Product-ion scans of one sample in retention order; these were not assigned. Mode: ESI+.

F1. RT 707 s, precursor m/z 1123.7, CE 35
short, ≤ 10 %	994.6 995.6 1037.7 1095.6 1107.8
medium, 10–50 %	1067.7 1105.7 1106.7
tall, > 50 %	1065.6 1066.6

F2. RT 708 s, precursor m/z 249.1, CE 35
short, ≤ 10 %	101.0 174.0 175.1 231.1
medium, 10–50 %	115.0 117.1
tall, > 50 %	173.0

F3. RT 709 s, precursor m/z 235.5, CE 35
short, ≤ 10 %	87.1
medium, 10–50 %	217.0
tall, > 50 %	86.0

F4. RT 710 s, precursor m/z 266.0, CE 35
tall, > 50 %	249.1

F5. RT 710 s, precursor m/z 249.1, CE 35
short, ≤ 10 %	101.0 174.0 175.1 230.6 231.2
medium, 10–50 %	115.1 117.1
tall, > 50 %	173.0

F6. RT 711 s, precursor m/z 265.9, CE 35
tall, > 50 %	249.0

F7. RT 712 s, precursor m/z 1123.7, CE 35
short, ≤ 10 %	994.5 995.6 1037.6 1096.6 1107.7
medium, 10–50 %	1067.7 1105.7 1106.7
tall, > 50 %	1065.6 1066.6

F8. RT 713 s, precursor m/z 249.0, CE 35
short, ≤ 10 %	101.1 174.3 175.2 231.0
medium, 10–50 %	115.0 117.0
tall, > 50 %	173.0

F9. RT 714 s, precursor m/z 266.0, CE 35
tall, > 50 %	249.0

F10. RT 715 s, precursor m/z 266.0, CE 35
tall, > 50 %	249.0

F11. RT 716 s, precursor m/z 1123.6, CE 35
short, ≤ 10 %	994.5 995.6 1037.7 1107.7
medium, 10–50 %	1067.6 1105.7 1106.7
tall, > 50 %	1065.7 1066.6

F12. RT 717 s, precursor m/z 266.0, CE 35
tall, > 50 %	249.1

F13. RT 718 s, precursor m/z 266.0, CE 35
tall, > 50 %	249.2

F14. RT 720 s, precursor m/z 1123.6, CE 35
short, ≤ 10 %	994.6 995.6 1107.6
medium, 10–50 %	1067.7 1105.7 1106.7
tall, > 50 %	1065.7 1066.6

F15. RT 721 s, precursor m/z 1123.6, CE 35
short, ≤ 10 %	994.6 995.6 1037.8 1095.6 1107.8
medium, 10–50 %	1067.6 1105.6 1106.7
tall, > 50 %	1065.6 1066.7

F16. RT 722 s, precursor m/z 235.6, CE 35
short, ≤ 10 %	87.1 198.1 213.5 216.1
tall, > 50 %	86.0

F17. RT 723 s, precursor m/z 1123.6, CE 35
short, ≤ 10 %	994.6 995.6 1037.6 1095.7 1107.7
medium, 10–50 %	1067.6 1105.6 1106.6
tall, > 50 %	1065.6 1066.6

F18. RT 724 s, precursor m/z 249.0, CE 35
short, ≤ 10 %	101.0 175.0 231.1
medium, 10–50 %	115.0 117.0
tall, > 50 %	173.0

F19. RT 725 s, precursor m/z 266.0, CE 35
short, ≤ 10 %	183.6
tall, > 50 %	249.2

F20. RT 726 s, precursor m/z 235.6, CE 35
short, ≤ 10 %	87.1 215.2 216.1 217.1
tall, > 50 %	86.0

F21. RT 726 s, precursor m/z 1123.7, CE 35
short, ≤ 10 %	863.4 994.6 995.6 1037.6 1095.6 1096.7 1107.6
medium, 10–50 %	1067.6 1105.6 1106.7
tall, > 50 %	1065.6 1066.6

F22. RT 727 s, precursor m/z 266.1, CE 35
short, ≤ 10 %	183.7
tall, > 50 %	249.0

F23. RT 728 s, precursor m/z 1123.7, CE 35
short, ≤ 10 %	994.5 995.6 1037.7 1038.6 1095.6 1107.7
medium, 10–50 %	1067.7 1105.6 1106.7
tall, > 50 %	1065.6 1066.6

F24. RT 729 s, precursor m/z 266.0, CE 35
tall, > 50 %	249.0

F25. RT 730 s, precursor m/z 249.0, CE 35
short, ≤ 10 %	101.0 175.1 231.2
medium, 10–50 %	114.9 117.1
tall, > 50 %	173.0

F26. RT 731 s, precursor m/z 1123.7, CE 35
short, ≤ 10 %	994.6 995.5 1095.6 1107.7
medium, 10–50 %	1067.7 1105.6 1106.6
tall, > 50 %	1065.6 1066.6

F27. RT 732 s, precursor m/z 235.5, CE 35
short, ≤ 10 %	87.1 214.2 216.1
tall, > 50 %	86.0

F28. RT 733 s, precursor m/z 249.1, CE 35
short, ≤ 10 %	101.0 174.1 175.1 231.2
medium, 10–50 %	115.0 116.9
tall, > 50 %	173.0

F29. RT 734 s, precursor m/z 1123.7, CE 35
short, ≤ 10 %	994.6 995.6 1037.7 1095.6 1107.6
medium, 10–50 %	1067.7 1105.6 1106.6
tall, > 50 %	1065.6 1066.6

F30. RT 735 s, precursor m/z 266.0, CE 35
tall, > 50 %	249.0

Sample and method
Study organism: Lotus japonicus
MS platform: LTQ-FT (Thermo Fisher Scientific)
This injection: ecotype: B-129; organism: Lotus japonicus; tissue: flower
Title: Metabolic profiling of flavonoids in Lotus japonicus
